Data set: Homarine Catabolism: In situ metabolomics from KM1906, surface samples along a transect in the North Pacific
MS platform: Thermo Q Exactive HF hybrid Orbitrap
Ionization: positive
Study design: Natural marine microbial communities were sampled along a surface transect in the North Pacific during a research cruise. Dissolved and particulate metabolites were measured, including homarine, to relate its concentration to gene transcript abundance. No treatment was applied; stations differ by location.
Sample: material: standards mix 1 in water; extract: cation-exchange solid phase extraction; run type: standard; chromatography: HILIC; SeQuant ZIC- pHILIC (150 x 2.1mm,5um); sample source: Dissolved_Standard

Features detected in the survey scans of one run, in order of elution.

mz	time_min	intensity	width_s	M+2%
336.860	21.20	2.8e4	17	-
181.123	21.20	2.1e4	19	-
75.100	21.21	1.1e5	4	-
181.939	21.21	4.9e4	21	-
179.990	21.21	1.8e4	29	-
277.958	21.23	2.0e4	95	-
185.941	21.23	2.0e4	27	-
111.040	21.23	1.8e4	20	-
259.917	21.24	3.0e4	22	-
420.333	21.24	1.7e4	28	-
274.994	21.26	4.2e4	108	-
414.837	21.27	2.2e4	20	-
183.940	21.30	2.1e4	17	-
419.893	21.32	2.3e4	76	-
502.880	21.34	1.9e4	59	-
214.255	21.35	1.7e4	20	-
377.935	21.35	1.7e4	6	-
89.080	21.37	1.9e4	44	-
147.113	21.37	1.7e4	12	-
453.881	21.40	3.4e4	97	-
492.325	21.40	2.1e4	16	-
75.094	21.41	1.8e4	15	-
290.885	21.41	1.7e4	14	-
124.041	21.46	3.0e4	20	-
124.097	21.46	1.8e4	91	-
233.968	21.51	4.5e4	144	-
102.014	21.52	2.2e4	113	-
462.884	21.54	1.8e4	30	-
447.926	21.58	2.3e4	39	-
537.863	21.58	1.7e4	13	-
232.114	21.60	2.4e4	33	-
101.060	21.60	2.0e4	10	-
170.154	21.60	1.7e4	20	-
352.922	21.62	2.9e4	105	-
188.128	21.62	1.7e4	18	-
379.901	21.63	1.9e4	35	-
280.900	21.63	1.8e4	26	-
273.127	21.66	3.3e4	70	-
151.097	21.69	1.8e4	21	-
420.333	21.71	1.7e4	17	-
458.887	21.74	2.3e4	18	-
102.055	21.76	1.8e4	11	-
315.921	21.76	1.6e4	13	-
107.061	21.77	3.2e4	5	-
97.051	21.77	3.0e4	15	-
123.117	21.77	2.5e4	11	-
115.076	21.77	1.7e4	51	-
237.076	21.77	1.7e4	18	-
85.052	21.79	5.5e4	12	-
277.099	21.79	5.5e4	6	-
137.057	21.79	3.3e4	8	-
199.054	21.79	3.2e4	44	-
70.041	21.79	2.7e4	14	-
86.097	21.79	2.5e4	6	-
120.081	21.79	2.0e4	10	-
287.179	21.85	1.9e4	12	-
460.824	21.86	1.9e4	14	-
233.122	21.86	1.9e4	8	-
188.942	21.86	1.7e4	52	-
221.017	21.88	3.6e4	107	-
375.903	21.88	2.6e4	33	-
234.116	21.88	1.8e4	39	-
340.916	21.89	3.4e4	27	-
522.825	21.89	2.9e4	35	-
424.865	21.89	2.1e4	5	-
146.926	21.89	2.0e4	9	-
300.923	21.89	1.8e4	5	-
322.868	21.89	1.7e4	18	-
132.102	21.91	5.3e4	15	-
202.934	21.91	3.6e4	29	-
620.846	21.91	2.3e4	73	-
230.175	21.91	2.2e4	6	-
524.859	21.91	2.2e4	35	-
544.806	21.91	2.1e4	37	-
104.108	21.91	2.0e4	7	-
252.916	21.91	1.8e4	8	-
334.875	21.91	1.7e4	9	-
292.909	21.93	3.1e4	19	-
164.137	21.93	1.9e4	23	-
442.902	21.93	1.7e4	23	-
108.081	21.93	1.7e4	12	-
274.944	21.94	3.3e4	78	-
464.884	21.94	3.2e4	6	-
358.919	21.94	3.1e4	14	-
378.875	21.94	3.1e4	37	-
218.949	21.94	2.4e4	50	-
227.243	21.96	3.5e4	16	-
